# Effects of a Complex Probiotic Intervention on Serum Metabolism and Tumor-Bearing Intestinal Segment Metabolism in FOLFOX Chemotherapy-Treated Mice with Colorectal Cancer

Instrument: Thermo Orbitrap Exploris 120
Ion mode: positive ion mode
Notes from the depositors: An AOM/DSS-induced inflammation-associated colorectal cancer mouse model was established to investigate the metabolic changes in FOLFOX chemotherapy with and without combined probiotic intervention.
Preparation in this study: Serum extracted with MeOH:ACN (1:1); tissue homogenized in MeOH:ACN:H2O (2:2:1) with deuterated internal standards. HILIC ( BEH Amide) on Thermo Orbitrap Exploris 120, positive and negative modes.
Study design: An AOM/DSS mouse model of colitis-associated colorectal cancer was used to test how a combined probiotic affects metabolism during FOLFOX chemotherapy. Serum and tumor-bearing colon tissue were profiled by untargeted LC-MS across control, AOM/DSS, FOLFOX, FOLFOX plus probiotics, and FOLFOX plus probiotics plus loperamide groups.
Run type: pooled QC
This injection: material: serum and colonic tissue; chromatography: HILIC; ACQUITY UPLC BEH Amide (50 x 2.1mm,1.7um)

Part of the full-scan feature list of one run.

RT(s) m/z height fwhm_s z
15 776.231 2.5e8 3 1
15 850.250 9.6e7 3 1
15 642.209 6.3e7 2 1
15 716.228 5.0e7 2 1
15 790.247 2.6e7 2 1
15 610.183 1.9e7 3 -
15 536.165 1.7e7 2 -
15 86.248 1.1e7 3 -
15 804.263 9.3e6 3 1
15 864.266 9.1e6 3 -
15 865.267 8.1e6 2 1
15 86.360 7.1e6 2 -
15 684.202 7.0e6 3 -
15 686.181 5.9e6 3 1
15 736.542 4.7e6 3 1
15 702.212 4.0e8 3 1
15 628.194 4.0e8 3 1
15 554.175 2.7e8 3 1
15 371.101 7.2e7 3 1
15 568.191 4.2e7 3 1
15 924.269 3.1e7 3 1
15 463.130 2.9e7 3 1
15 480.157 2.5e7 2 1
15 656.225 1.9e7 3 1
15 537.148 1.9e7 2 1
15 445.119 1.9e7 3 1
15 708.511 1.9e7 3 1
15 78.024 1.8e7 3 -
15 429.372 1.6e7 3 -
15 730.244 1.5e7 3 1
15 998.288 1.5e7 3 1
15 680.479 1.3e7 3 1
15 355.069 1.1e7 3 1
15 582.206 1.1e7 3 1
15 223.063 1.0e7 3 -
15 519.138 8.7e6 3 1
15 649.123 8.5e6 3 1
15 494.172 8.4e6 3 -
15 663.453 7.6e6 3 1
15 1074.306 7.6e6 3 1
15 430.377 7.4e6 3 -
15 248.058 7.1e6 3 -
15 575.104 6.8e6 2 1
15 297.082 6.7e6 3 1
15 1072.307 6.5e6 3 1
15 723.142 6.0e6 3 1
15 70.022 5.8e6 3 -
15 633.150 4.7e6 3 1
15 593.157 4.4e6 3 1
15 299.061 4.4e6 3 -
15 878.281 4.2e6 3 1
15 559.131 3.9e6 2 1
15 613.164 3.7e6 3 -
16 421.317 6.4e7 2 -
16 502.316 6.2e7 2 -
16 530.347 5.1e7 2 -
16 393.286 4.7e7 2 -
16 376.259 2.0e7 2 -
16 449.348 1.7e7 2 -
16 340.230 7.9e6 2 -
16 504.322 4.1e6 3 -
17 460.269 1.7e8 2 1
17 415.211 1.3e8 2 1
17 432.237 1.1e8 2 -
17 453.167 3.2e7 3 -
17 502.373 2.8e7 2 -
17 437.193 1.4e7 3 -
17 173.085 1.3e7 3 -
17 280.263 5.8e6 3 -
17 228.195 8.7e6 3 -
17 339.289 4.0e6 3 -
17 468.389 4.0e6 3 -
17 512.415 4.0e6 5 -
18 821.528 5.1e6 4 -
18 634.451 4.3e6 2 1
19 732.553 8.6e7 3 1
19 734.568 5.0e7 2 1
19 756.553 2.5e7 3 1
19 706.537 1.5e7 3 1
19 730.537 1.3e7 3 1
19 724.527 1.1e7 2 1
19 748.527 1.0e7 2 -
19 750.542 1.0e7 2 -
19 746.567 8.5e6 2 1
19 768.551 7.9e6 4 1
19 754.536 7.0e6 5 -
19 744.552 5.5e6 2 1
19 764.520 5.1e6 2 -
19 752.558 4.9e6 2 -
19 720.552 4.4e6 2 1
19 774.541 4.1e6 3 1
19 81.395 4.0e6 2 -
20 74.096 1.6e7 11 -
20 796.524 7.0e6 4 1
20 798.539 6.8e6 4 -
21 332.331 3.2e7 7 1
22 189.066 1.2e7 5 1
22 237.123 9.8e6 5 1
22 221.095 8.2e6 5 1
22 217.154 7.8e6 4 1
